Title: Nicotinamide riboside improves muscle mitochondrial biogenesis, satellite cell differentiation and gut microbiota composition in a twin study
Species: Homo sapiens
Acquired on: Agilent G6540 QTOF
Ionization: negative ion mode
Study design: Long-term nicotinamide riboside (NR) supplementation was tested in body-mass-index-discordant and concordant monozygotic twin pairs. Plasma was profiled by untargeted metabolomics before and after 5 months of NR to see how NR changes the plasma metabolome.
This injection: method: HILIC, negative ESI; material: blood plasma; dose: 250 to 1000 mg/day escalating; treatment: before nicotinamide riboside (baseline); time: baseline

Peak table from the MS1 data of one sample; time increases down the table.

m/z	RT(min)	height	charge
625.000	4.08	1.5e3	-
775.000	4.08	1.5e3	-
310.993	4.09	1.5e3	-
941.006	4.09	1.4e3	-
348.997	4.09	1.3e3	-
844.999	4.09	1.3e3	-
983.002	4.09	1.3e3	-
526.994	4.10	1.7e3	-
708.999	4.10	1.7e3	-
700.999	4.10	1.5e3	-
855.002	4.10	1.4e3	-
943.006	4.10	1.3e3	-
985.006	4.10	1.1e3	-
296.996	4.11	1.8e3	-
512.997	4.11	1.8e3	-
534.994	4.11	1.7e3	-
871.003	4.11	1.4e3	-
398.992	4.11	1.4e3	-
863.002	4.11	1.3e3	-
907.003	4.11	1.3e3	-
254.987	4.11	1.3e3	-
328.992	4.11	1.3e3	-
252.987	4.11	1.1e3	-
949.004	4.11	1.1e3	-
620.996	4.12	1.8e3	-
448.995	4.12	1.7e3	-
825.001	4.12	1.4e3	-
236.997	4.12	1.3e3	-
260.995	4.12	1.1e3	-
570.990	4.13	1.5e3	-
364.986	4.13	1.5e3	-
911.005	4.13	1.5e3	-
282.984	4.13	1.3e3	-
283.000	4.13	1.2e3	-
917.002	4.13	1.1e3	-
1059.006	4.13	1.1e3	-
622.996	4.14	1.8e3	-
763.000	4.14	1.6e3	-
392.992	4.14	1.5e3	-
797.000	4.14	1.4e3	-
